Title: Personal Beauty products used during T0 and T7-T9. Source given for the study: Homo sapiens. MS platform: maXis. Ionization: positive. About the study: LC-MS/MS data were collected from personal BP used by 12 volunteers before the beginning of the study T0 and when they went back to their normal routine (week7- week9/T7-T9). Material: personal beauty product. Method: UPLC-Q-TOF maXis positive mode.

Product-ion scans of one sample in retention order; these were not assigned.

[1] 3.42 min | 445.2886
|m/e|Intensity|
|---|---|
|89.0574|41|
|94.1099|32|
|133.0858|100|
|147.0228|45|
|148.9745|35|
|177.1105|66|
|210.1130|45|
|234.1755|34|
|239.1267|28|
|243.1584|24|
|265.1610|39|
|284.1048|24|
|316.1873|30|
|334.4091|29|
|359.0251|41|
|421.1705|24|
|436.7771|82|
|439.2480|43|

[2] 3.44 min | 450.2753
|m/e|Intensity|
|---|---|
|89.0591|65|
|102.0672|57|
|111.0742|26|
|117.0892|17|
|133.0858|39|
|175.0914|17|
|177.1116|100|
|186.1295|20|
|190.1241|23|
|195.1235|17|
|199.1250|34|
|221.1429|23|
|243.1532|20|
|296.2036|19|
|327.2001|18|
|340.2182|20|
|403.0994|21|
|448.3174|18|

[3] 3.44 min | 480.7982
|m/e|Intensity|
|---|---|
|87.0428|60|
|89.0597|100|
|115.0758|52|
|131.0883|45|
|133.0864|48|
|155.0950|47|
|221.1307|56|
|232.1280|47|
|232.9270|49|
|239.1299|46|
|243.1541|69|
|283.1742|47|
|287.2029|50|
|360.1525|52|
|447.2489|48|
|467.3216|51|
|472.2853|53|
|477.8447|57|

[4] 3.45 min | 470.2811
|m/e|Intensity|
|---|---|
|89.0603|83|
|102.0687|29|
|133.0853|100|
|134.0856|32|
|155.0999|29|
|177.1144|56|
|181.0548|28|
|188.1039|32|
|195.1207|31|
|210.1163|32|
|232.1284|31|
|243.1557|35|
|439.2466|33|
|451.2730|52|
|459.2175|29|
|461.7755|48|
|462.2600|32|
|467.3001|31|

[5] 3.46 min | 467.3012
|m/e|Intensity|
|---|---|
|87.0409|37|
|89.0584|77|
|102.0659|41|
|133.0846|100|
|222.1442|41|
|243.1487|41|
|309.1868|39|
|351.2144|37|
|364.1702|39|
|364.2005|40|
|406.2386|39|
|450.2648|47|
|450.7650|43|
|451.2668|36|
|458.7848|69|
|461.2690|53|
|461.7676|40|
|462.2684|37|

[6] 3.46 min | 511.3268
|m/e|Intensity|
|---|---|
|89.0601|52|
|89.1099|50|
|102.0687|36|
|133.0865|100|
|177.1115|58|
|178.1133|42|
|210.1131|40|
|254.1368|66|
|311.2036|36|
|318.2074|43|
|339.2251|36|
|393.2221|41|
|436.2060|37|
|494.8102|55|
|502.8042|69|
|503.3146|89|
|505.2811|58|
|506.2921|37|

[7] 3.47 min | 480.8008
|m/e|Intensity|
|---|---|
|87.9334|28|
|89.0599|39|
|102.0667|30|
|133.0842|100|
|146.0890|69|
|155.0999|38|
|166.0872|29|
|175.1019|34|
|177.1081|62|
|197.0024|30|
|199.1241|52|
|221.1385|78|
|232.1292|43|
|244.8789|31|
|295.6803|32|
|320.1893|29|
|337.1121|28|
|450.2772|33|

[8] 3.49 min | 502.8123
|m/e|Intensity|
|---|---|
|89.0594|49|
|102.0667|59|
|133.0863|100|
|177.1114|74|
|178.1136|48|
|199.1240|100|
|212.9901|52|
|221.1431|46|
|223.1498|46|
|230.8955|43|
|232.1266|53|
|237.1358|42|
|243.1584|43|
|276.1595|54|
|287.1825|54|
|358.8218|54|
|396.1803|46|
|501.2653|45|

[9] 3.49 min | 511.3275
|m/e|Intensity|
|---|---|
|89.0574|63|
|133.0854|78|
|134.0880|49|
|144.0748|61|
|177.1103|99|
|196.0938|67|
|232.1304|100|
|254.1579|67|
|276.1586|59|
|295.1985|58|
|331.2219|53|
|333.1670|51|
|353.2066|51|
|465.9601|58|
|483.3051|62|
|503.3076|58|
|505.2914|91|
|508.9276|58|

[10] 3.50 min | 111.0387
|m/e|Intensity|
|---|---|
|74.9303|50|
|79.0166|75|
|87.0014|84|
|88.0214|100|
|96.0075|70|
|97.0262|87|
|99.0103|72|
|99.9469|80|
|100.1159|14|
|108.9557|54|

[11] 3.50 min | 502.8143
|m/e|Intensity|
|---|---|
|89.0579|35|
|102.0667|49|
|133.0842|100|
|142.8870|36|
|177.1130|61|
|188.0985|39|
|217.0860|33|
|221.1397|49|
|230.1561|35|
|237.1389|37|
|239.1453|48|
|243.1519|58|
|254.1421|32|
|301.0682|34|
|317.7112|46|
|397.2507|38|
|458.2978|33|
|502.8156|54|

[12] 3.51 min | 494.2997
|m/e|Intensity|
|---|---|
|89.0604|100|
|102.0664|29|
|133.0856|91|
|134.0927|33|
|155.0985|56|
|156.0993|34|
|157.0844|34|
|177.1129|88|
|178.1110|30|
|186.1160|38|
|199.1243|56|
|221.1387|49|
|243.1554|64|
|265.1656|47|
|284.1754|29|
|327.2045|29|
|419.2513|30|
|492.2840|29|

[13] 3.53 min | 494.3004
|m/e|Intensity|
|---|---|
|80.0519|24|
|89.0596|45|
|117.0912|35|
|124.0791|52|
|133.0861|100|
|135.1109|22|
|155.1025|20|
|164.1052|44|
|168.1047|21|
|177.1127|72|
|178.1145|23|
|187.1234|25|
|199.1249|51|
|221.1358|52|
|239.1574|27|
|251.1811|22|
|395.2785|20|
|450.7998|20|

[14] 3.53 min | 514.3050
|m/e|Intensity|
|---|---|
|89.0584|100|
|133.0874|63|
|151.0734|28|
|166.1028|23|
|177.1112|42|
|188.0968|23|
|189.1029|23|
|199.1225|24|
|221.1424|21|
|232.1263|24|
|243.1243|22|
|288.8592|32|
|309.1937|32|
|494.8100|22|
|503.3219|30|
|503.8118|30|
|505.2933|45|
|505.8018|36|

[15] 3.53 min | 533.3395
|m/e|Intensity|
|---|---|
|89.0611|34|
|117.0881|33|
|125.0369|35|
|144.0752|31|
|155.0974|42|
|177.1143|29|
|188.1118|49|
|195.1261|31|
|265.1609|29|
|295.6938|31|
|314.1294|30|
|393.1746|31|
|474.2746|37|
|519.5257|36|
|524.8205|51|
|525.3280|100|
|527.3033|56|
|528.2529|32|

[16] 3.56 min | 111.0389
|m/e|Intensity|
|---|---|
|87.0035|86|
|99.0168|100|
|100.0601|50|

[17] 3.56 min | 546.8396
|m/e|Intensity|
|---|---|
|77.9580|42|
|89.0591|46|
|131.0699|25|
|133.0858|100|
|144.0823|27|
|209.1113|28|
|216.9247|31|
|232.1264|30|
|239.1512|49|
|243.1521|42|
|265.1678|30|
|298.1670|27|
|320.1783|27|
|327.2603|27|
|454.9370|27|
|501.9906|26|
|516.8148|29|
|537.4904|27|

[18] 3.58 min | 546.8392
|m/e|Intensity|
|---|---|
|87.0427|84|
|89.0630|74|
|90.9775|43|
|133.0882|41|
|166.0900|43|
|177.1077|40|
|199.1231|100|
|232.1283|53|
|243.1532|42|
|254.1484|47|
|287.1758|62|
|300.2029|43|
|302.8333|43|
|428.8344|48|
|470.9987|38|
|521.9529|40|
|526.9865|63|
|546.8364|45|

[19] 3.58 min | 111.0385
|m/e|Intensity|
|---|---|
|77.9967|83|
|97.0309|100|

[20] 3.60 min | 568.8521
|m/e|Intensity|
|---|---|
|89.0607|51|
|89.0743|28|
|115.9667|21|
|133.0846|100|
|135.0925|21|
|144.0776|22|
|164.1027|22|
|177.1177|29|
|178.1216|33|
|188.1064|32|
|210.1147|25|
|230.1439|30|
|243.1461|24|
|317.7111|24|
|523.2936|22|
|538.3115|23|
|560.8387|21|
|568.8438|26|

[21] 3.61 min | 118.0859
|m/e|Intensity|
|---|---|
|76.9328|8|
|118.0862|100|

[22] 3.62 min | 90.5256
|m/e|Intensity|
|---|---|
|88.0201|100|

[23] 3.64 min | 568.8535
|m/e|Intensity|
|---|---|
|87.0409|22|
|89.0575|54|
|117.0907|25|
|133.0863|100|
|177.1139|45|
|188.1011|22|
|199.1255|27|
|200.1260|22|
|208.1382|52|
|210.1103|21|
|221.1371|43|
|243.1570|31|
|263.1322|21|
|267.1846|21|
|316.6916|29|
|327.1955|44|
|547.5251|21|
|568.8470|65|

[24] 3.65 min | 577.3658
|m/e|Intensity|
|---|---|
|89.0580|33|
|102.0691|27|
|122.0628|36|
|124.0852|27|
|133.0860|100|
|175.0994|32|
|177.1135|50|
|199.1373|27|
|254.1398|30|
|265.1645|27|
|296.1832|31|
|397.2338|41|
|417.4095|30|
|536.2889|27|
|568.8553|56|
|569.3594|31|
|571.3308|38|
|577.3695|56|

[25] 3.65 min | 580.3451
|m/e|Intensity|
|---|---|
|102.0656|71|
|133.0870|55|
|144.0777|43|
|146.0967|45|
|166.0916|57|
|188.1093|43|
|199.1223|47|
|221.1409|43|
|243.1514|77|
|276.1894|55|
|306.9016|48|
|317.0313|45|
|525.3743|47|
|569.3708|51|
|570.3326|45|
|571.8386|44|
|577.3582|69|
|580.3477|100|

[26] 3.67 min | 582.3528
|m/e|Intensity|
|---|---|
|81.0011|12|
|89.0598|38|
|98.8607|16|
|102.0669|20|
|124.0918|16|
|131.0701|21|
|133.0848|100|
|134.0847|22|
|144.0824|14|
|145.0864|16|
|164.1064|14|
|177.1120|55|
|178.1126|12|
|199.1257|41|
|221.1346|35|
|222.1424|15|
|243.1524|37|
|582.3580|31|

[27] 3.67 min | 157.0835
|m/e|Intensity|
|---|---|
|118.0182|9|
|157.0838|100|

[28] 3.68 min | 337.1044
|m/e|Intensity|
|---|---|
|124.1206|36|
|221.0612|24|
|224.1131|41|
|237.2002|41|
|239.0900|27|
|249.1030|35|
|265.0123|48|
|271.0921|31|
|282.8966|22|
|293.2821|27|
|294.1577|24|
|303.1483|21|
|304.1356|28|
|313.2199|27|
|314.2129|28|
|321.1934|28|
|331.2106|24|
|337.1029|100|

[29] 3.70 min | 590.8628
|m/e|Intensity|
|---|---|
|102.0646|63|
|117.0869|42|
|133.0858|100|
|177.1042|39|
|252.1683|58|
|267.1609|43|
|301.2094|48|
|309.1657|36|
|354.1449|42|
|359.8581|47|
|403.2149|56|
|433.0188|38|
|548.7626|37|
|565.3911|39|
|568.8755|39|
|572.0472|49|
|588.3759|44|
|589.2876|59|

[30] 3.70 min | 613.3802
|m/e|Intensity|
|---|---|
|89.0613|41|
|91.0628|37|
|133.0852|100|
|133.1034|40|
|144.0752|40|
|166.0916|47|
|177.1131|65|
|199.1343|39|
|221.1337|64|
|222.1294|38|
|232.1326|39|
|252.1573|38|
|254.1494|48|
|309.1914|37|
|349.1868|40|
|397.0512|38|
|604.3625|62|
|613.3729|55|

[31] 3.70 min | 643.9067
|m/e|Intensity|
|---|---|
|111.0427|47|
|131.0746|100|
|133.0830|47|
|144.0738|51|
|146.0938|55|
|155.0949|59|
|161.1164|52|
|175.0913|48|
|178.1170|46|
|188.1010|55|
|235.0281|49|
|254.1515|56|
|308.8966|50|
|347.0280|48|
|371.2337|45|
|595.5439|47|
|634.8857|57|
|635.8997|51|

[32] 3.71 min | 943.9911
|m/e|Intensity|
|---|---|
|181.0895|12|
|216.0707|10|
|267.0225|13|
|335.1730|9|
|350.9126|10|
|415.9767|11|
|436.9620|9|
|481.2271|14|
|500.0331|9|
|513.1205|9|
|551.9667|8|
|645.7332|9|
|651.0889|13|
|658.4446|10|
|862.0566|10|
|882.8548|12|
|889.2872|10|
|943.9919|100|

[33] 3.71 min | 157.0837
|m/e|Intensity|
|---|---|
|83.0826|30|
|97.9909|32|
|122.0320|34|
|141.0914|34|
|154.9736|12|
|157.0843|100|

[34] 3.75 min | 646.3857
|m/e|Intensity|
|---|---|
|89.0601|88|
|124.0874|47|
|131.0694|50|
|133.0848|100|
|177.1144|73|
|210.1275|46|
|221.1382|42|
|232.1388|48|
|243.1540|68|
|252.1653|38|
|265.1676|37|
|309.1939|57|
|591.8585|37|
|635.4005|61|
|636.3814|38|
|643.9008|42|
|644.4000|55|
|646.3875|91|

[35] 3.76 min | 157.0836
|m/e|Intensity|
|---|---|
|90.9775|14|
|93.0657|7|
|121.0304|7|
|123.0288|13|
|124.0519|8|
|141.0960|2|
|147.0011|10|
|151.9862|12|
|157.0830|100|

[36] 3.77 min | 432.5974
|m/e|Intensity|
|---|---|
|80.0608|39|
|89.0617|72|
|89.0817|35|
|97.9909|36|
|102.0673|74|
|121.0254|64|
|133.0833|100|
|139.0374|36|
|168.1021|44|
|212.1263|41|
|213.0029|36|
|221.1407|39|
|223.0251|38|
|269.0077|39|
|269.0387|42|
|271.0919|39|
|278.0785|42|
|391.1433|40|

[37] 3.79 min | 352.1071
|m/e|Intensity|
|---|---|
|121.0275|39|
|139.0406|24|
|139.0656|14|
|176.9919|16|
|177.9890|19|
|178.9983|16|
|194.9943|18|
|202.0767|15|
|204.0541|16|
|205.8956|15|
|224.0387|15|
|278.0815|100|
|278.1660|16|
|279.0815|25|
|280.0749|18|
|285.0976|14|
|287.0888|38|
|288.0887|14|

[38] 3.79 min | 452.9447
|m/e|Intensity|
|---|---|
|89.0595|33|
|90.0639|26|
|91.0609|25|
|124.0810|44|
|133.0861|100|
|134.0858|42|
|142.0967|23|
|155.0992|41|
|157.0869|25|
|166.0875|25|
|168.1073|23|
|177.1112|80|
|179.1180|34|
|199.1246|56|
|213.0104|24|
|221.1402|26|
|255.0525|27|
|265.1611|34|

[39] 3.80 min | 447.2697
|m/e|Intensity|
|---|---|
|87.0464|34|
|89.0602|73|
|102.0674|75|
|117.0913|42|
|124.0792|49|
|133.0852|100|
|155.0974|40|
|176.9720|34|
|177.1114|85|
|190.1158|51|
|199.1307|40|
|221.1395|36|
|225.0992|35|
|266.1656|38|
|276.9496|37|
|280.8639|37|
|313.2128|37|
|416.2444|39|

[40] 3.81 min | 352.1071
|m/e|Intensity|
|---|---|
|108.9619|20|
|121.0288|34|
|139.0404|18|
|141.0064|15|
|175.0414|15|
|176.9850|33|
|179.0009|19|
|204.0569|18|
|213.0061|33|
|213.0618|18|
|221.0108|17|
|223.0292|22|
|231.0220|19|
|240.8730|17|
|267.0452|19|
|278.0799|100|
|279.3334|17|
|287.0866|73|

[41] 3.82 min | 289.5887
|m/e|Intensity|
|---|---|
|95.0496|31|
|121.0306|91|
|167.0676|32|
|176.9825|38|
|177.0487|38|
|179.0696|62|
|192.0670|53|
|204.0569|34|
|205.0192|42|
|213.0045|89|
|213.0639|34|
|223.0399|49|
|231.0315|35|
|241.0388|41|
|248.0153|53|
|276.1132|32|
|278.0866|100|
|279.0810|46|

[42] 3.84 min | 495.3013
|m/e|Intensity|
|---|---|
|89.0586|44|
|124.0833|44|
|133.0860|100|
|144.0760|35|
|155.0984|32|
|166.0897|36|
|177.1117|78|
|199.1223|24|
|205.0918|22|
|210.1173|22|
|221.1394|43|
|232.1265|31|
|243.1508|28|
|254.1380|31|
|265.1667|34|
|276.1545|22|
|283.1841|24|
|353.2114|25|

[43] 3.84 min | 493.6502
|m/e|Intensity|
|---|---|
|89.0599|98|
|124.0796|25|
|133.0856|99|
|144.0739|31|
|155.0991|26|
|164.1027|23|
|166.0906|31|
|175.0968|20|
|177.1128|100|
|199.1254|36|
|210.1162|21|
|219.1175|19|
|221.1367|36|
|235.7845|19|
|243.1530|19|
|254.1425|19|
|265.1642|38|
|272.8196|18|

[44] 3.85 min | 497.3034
|m/e|Intensity|
|---|---|
|89.0598|61|
|102.0658|28|
|111.0720|20|
|124.0805|20|
|131.0701|17|
|133.0863|100|
|144.0721|17|
|146.0933|40|
|155.0985|45|
|164.1043|21|
|166.0869|18|
|168.1098|35|
|177.1113|71|
|178.1192|18|
|188.1024|20|
|199.1241|37|
|221.1357|42|
|243.1547|18|

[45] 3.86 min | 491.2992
|m/e|Intensity|
|---|---|
|80.0530|23|
|89.0593|97|
|100.9211|19|
|102.0678|37|
|106.9500|20|
|124.0815|42|
|131.0706|21|
|133.0863|100|
|134.0912|21|
|146.0926|48|
|155.0989|22|
|166.0900|21|
|177.1135|56|
|199.1276|38|
|221.1336|44|
|235.8120|20|
|276.1638|21|
|283.1841|20|

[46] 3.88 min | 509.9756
|m/e|Intensity|
|---|---|
|89.0575|58|
|124.0798|32|
|133.0855|84|
|134.0874|40|
|144.0751|53|
|146.0905|37|
|155.1000|36|
|177.1113|100|
|199.1242|39|
|219.1174|42|
|221.1356|41|
|222.1412|30|
|232.1273|29|
|243.1515|34|
|254.1421|40|
|265.1605|35|
|287.1757|37|
|504.2903|35|

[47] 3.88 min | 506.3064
|m/e|Intensity|
|---|---|
|87.0408|13|
|89.0599|55|
|102.0669|52|
|111.0699|11|
|117.0947|13|
|124.0790|26|
|133.0851|100|
|146.0934|41|
|155.0985|37|
|176.1319|13|
|177.1116|49|
|221.1387|27|
|239.1519|14|
|287.1617|12|
|406.1141|11|
|415.2534|16|
|466.2689|12|
|487.4043|19|

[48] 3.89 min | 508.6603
|m/e|Intensity|
|---|---|
|80.0542|18|
|89.0604|100|
|102.0678|13|
|117.0892|16|
|124.0820|18|
|133.0856|69|
|144.0775|12|
|146.0929|23|
|155.0982|45|
|177.1123|94|
|188.1017|13|
|195.1234|16|
|199.1235|44|
|221.1381|32|
|243.1497|32|
|244.1482|20|
|265.1676|15|
|415.2534|13|

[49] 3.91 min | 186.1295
|m/e|Intensity|
|---|---|
|76.0253|51|
|93.0388|36|
|114.9648|32|
|124.0208|37|
|127.1016|42|
|145.1055|76|
|149.1322|42|
|150.9048|41|
|151.0392|44|
|163.1148|50|
|166.0771|80|
|167.9758|43|
|181.1242|100|

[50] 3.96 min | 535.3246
|m/e|Intensity|
|---|---|
|80.0519|37|
|87.0423|37|
|89.0274|40|
|89.0586|54|
|108.0714|35|
|133.0846|72|
|155.0974|30|
|177.1148|100|
|195.0679|31|
|197.1140|32|
|199.1283|77|
|243.1585|34|
|266.1331|40|
|283.1802|50|
|302.0969|30|
|331.2032|49|
|415.2797|42|
|510.9298|31|

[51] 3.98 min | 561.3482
|m/e|Intensity|
|---|---|
|80.0537|25|
|89.0569|40|
|102.0682|36|
|111.0706|35|
|115.8662|22|
|124.0880|26|
|133.0849|100|
|146.0947|54|
|155.0959|44|
|155.1147|21|
|159.1066|21|
|177.1102|83|
|199.1261|88|
|221.1407|65|
|243.1509|21|
|274.1769|20|
|309.1798|36|
|313.8499|22|

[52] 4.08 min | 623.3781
|m/e|Intensity|
|---|---|
|87.0482|52|
|89.0742|42|
|117.0890|47|
|120.9822|42|
|130.0863|65|
|161.0583|45|
|164.1128|57|
|177.1103|55|
|199.1257|100|
|208.1379|46|
|221.1393|89|
|239.0405|64|
|243.1552|43|
|285.8464|50|
|287.1789|48|
|309.1935|75|
|435.9897|46|
|540.3794|50|

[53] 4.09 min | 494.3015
|m/e|Intensity|
|---|---|
|89.0586|60|
|102.0697|22|
|124.0798|23|
|133.0864|100|
|134.0867|16|
|144.0719|25|
|146.0937|19|
|168.1068|22|
|177.1105|80|
|190.1231|17|
|199.1249|52|
|210.1146|19|
|221.1357|46|
|221.1938|16|
|232.1301|20|
|243.1529|30|
|265.1656|19|
|309.1877|16|

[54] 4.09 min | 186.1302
|m/e|Intensity|
|---|---|
|95.0844|8|
|97.9908|26|
|120.0415|32|
|125.9811|22|
|127.0903|27|
|127.9681|16|
|141.0510|30|
|145.1053|40|
|162.0474|29|
|163.1126|100|
|164.1127|25|
|175.9181|26|
|181.1293|29|
|182.1288|22|
|186.1273|72|

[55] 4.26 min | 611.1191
|m/e|Intensity|
|---|---|
|80.0537|41|
|87.0594|36|
|89.0606|63|
|100.9730|40|
|102.0691|38|
|124.0788|36|
|133.0860|100|
|146.0923|40|
|177.1128|52|
|199.1241|88|
|210.1149|34|
|212.1334|38|
|221.1387|68|
|222.1413|35|
|253.1384|34|
|279.8387|40|
|365.1382|35|
|601.6921|35|

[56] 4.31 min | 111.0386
|m/e|Intensity|
|---|---|
|87.0028|100|
|88.0233|97|
|96.0084|50|
|97.0281|62|
|99.0132|41|
|108.0155|53|

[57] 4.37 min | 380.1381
|m/e|Intensity|
|---|---|
|139.0389|57|
|176.9857|35|
|181.0868|29|
|194.9943|49|
|203.0671|87|
|213.0101|77|
|216.9987|23|
|227.1888|19|
|231.0170|31|
|249.0244|20|
|299.1032|100|
|301.0956|23|
|308.1105|59|
|308.1808|20|
|309.1129|32|
|333.0275|26|
|351.0367|49|
|375.0764|51|

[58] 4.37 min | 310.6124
|m/e|Intensity|
|---|---|
|91.0211|33|
|121.0291|29|
|121.1004|28|
|123.8814|41|
|139.0383|100|
|176.9878|30|
|177.9942|30|
|181.0870|27|
|213.0104|82|
|215.0083|27|
|227.0750|27|
|231.0161|62|
|233.0148|28|
|249.0056|26|
|278.0755|33|
|290.0836|28|
|308.0656|28|
|308.1024|33|

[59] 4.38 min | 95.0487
|m/e|Intensity|
|---|---|
|95.0483|100|

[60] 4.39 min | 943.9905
|m/e|Intensity|
|---|---|
|157.0818|12|
|221.1379|24|
|476.9583|9|
|546.7526|20|
|558.1818|9|
|567.0846|11|
|600.7073|9|
|613.7427|8|
|646.0563|13|
|724.9034|9|
|779.5046|14|
|798.6812|9|
|806.8257|15|
|814.9095|13|
|840.9930|11|
|878.2002|9|
|886.0294|17|
|943.9948|100|

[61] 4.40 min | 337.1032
|m/e|Intensity|
|---|---|
|140.0660|69|
|144.9977|100|
|179.1019|62|
|193.1954|63|
|203.0471|82|
|203.1010|85|
|210.1303|94|
|220.1162|87|
|243.0654|58|
|303.1447|18|
|308.1215|70|
|313.1529|31|
|317.2328|41|
|332.1553|58|

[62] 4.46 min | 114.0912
|m/e|Intensity|
|---|---|
|78.5295|37|
|86.7517|25|
|96.2238|25|
|114.0931|100|

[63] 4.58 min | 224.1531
|m/e|Intensity|
|---|---|
|93.0522|22|
|94.0556|13|
|95.0554|10|
|98.9733|12|
|109.1030|13|
|114.1414|19|
|116.9858|12|
|149.0157|14|
|159.0814|12|
|167.0255|17|
|168.0875|27|
|175.1097|14|
|183.0665|12|
|199.8896|11|
|203.0953|11|
|205.1123|16|
|207.1754|11|
|224.1548|100|

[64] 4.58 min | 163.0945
|m/e|Intensity|
|---|---|
|84.9558|32|
|112.9953|30|
|122.0649|32|
|128.0154|19|
|131.0029|33|
|140.0772|41|
|143.9964|28|
|149.0145|100|
|149.0807|70|

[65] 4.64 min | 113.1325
|m/e|Intensity|
|---|---|
|110.0145|100|

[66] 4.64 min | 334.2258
|m/e|Intensity|
|---|---|
|75.0474|25|
|93.0538|44|
|94.0599|23|
|129.0557|43|
|149.0619|28|
|164.9809|34|
|182.9492|44|
|229.0866|24|
|231.1373|29|
|232.1400|88|
|233.0696|25|
|241.1539|26|
|261.1012|27|
|261.1328|28|
|276.1364|33|
|277.1128|100|
|278.0723|26|
|297.1076|26|

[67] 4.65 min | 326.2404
|m/e|Intensity|
|---|---|
|109.0304|5|
|112.0253|5|
|131.0769|6|
|140.0778|6|
|159.0831|4|
|168.0900|9|
|182.0941|5|
|187.0960|4|
|221.0995|5|
|223.0445|8|
|224.1548|100|
|225.1664|10|
|226.1490|4|
|243.1298|8|
|261.1362|18|
|262.1400|7|
|279.1464|11|
|281.1472|4|

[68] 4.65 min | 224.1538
|m/e|Intensity|
|---|---|
|75.0456|12|
|93.0528|42|
|97.0975|9|
|115.1397|10|
|131.0063|12|
|137.0939|12|
|140.0766|12|
|149.0109|11|
|149.0667|9|
|159.0815|13|
|168.0889|44|
|177.0513|12|
|193.0380|8|
|205.1090|19|
|206.1124|12|
|207.1183|13|
|212.1235|12|
|224.1543|100|

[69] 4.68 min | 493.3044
|m/e|Intensity|
|---|---|
|87.0464|50|
|124.0807|45|
|144.0752|64|
|166.0900|45|
|169.0908|54|
|177.1095|42|
|178.1190|51|
|187.0936|42|
|187.9838|47|
|221.1321|47|
|240.1085|58|
|261.1408|77|
|263.1482|45|
|289.1309|100|
|289.1749|60|
|290.1369|62|
|307.1422|61|
|433.1928|63|

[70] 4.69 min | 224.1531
|m/e|Intensity|
|---|---|
|93.0555|13|
|97.9673|4|
|112.0274|15|
|113.1433|10|
|114.1351|10|
|130.9973|9|
|134.0870|8|
|141.9594|11|
|149.0109|9|
|149.0813|10|
|151.0271|11|
|159.0790|13|
|168.0901|22|
|173.0822|11|
|177.0990|13|
|183.1715|12|
|206.1809|8|
|224.1531|100|

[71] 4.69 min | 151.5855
|m/e|Intensity|
|---|---|
|91.0534|44|
|117.0913|75|
|121.0261|47|
|131.0018|56|
|140.0731|77|
|149.0158|40|
|149.0895|100|

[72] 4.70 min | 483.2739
|m/e|Intensity|
|---|---|
|117.0935|28|
|124.0785|26|
|146.0939|51|
|149.0838|26|
|164.1104|31|
|169.0892|25|
|177.1147|26|
|227.1603|26|
|241.1325|26|
|243.1210|22|
|261.1358|43|
|264.2025|32|
|279.2371|21|
|281.1405|29|
|297.1135|100|
|299.1115|21|
|309.2079|24|
|447.3012|32|

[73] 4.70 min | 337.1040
|m/e|Intensity|
|---|---|
|89.0649|27|
|127.1129|21|
|182.9517|34|
|184.9489|29|
|205.1318|28|
|224.1577|37|
|234.1300|22|
|255.0938|32|
|261.1333|33|
|279.1455|49|
|294.2566|24|
|297.1127|21|
|298.1261|33|
|301.0992|40|
|315.1439|26|
|318.2961|23|
|321.1933|22|
|337.1041|100|

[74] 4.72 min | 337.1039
|m/e|Intensity|
|---|---|
|157.9727|18|
|169.1296|26|
|182.9456|16|
|200.9677|33|
|202.1135|23|
|213.0597|25|
|216.1292|16|
|247.1614|28|
|260.7511|30|
|277.1085|18|
|280.9572|24|
|295.0722|18|
|297.0630|25|
|297.1107|23|
|309.2043|26|
|312.8365|31|
|335.2459|25|
|337.1027|100|
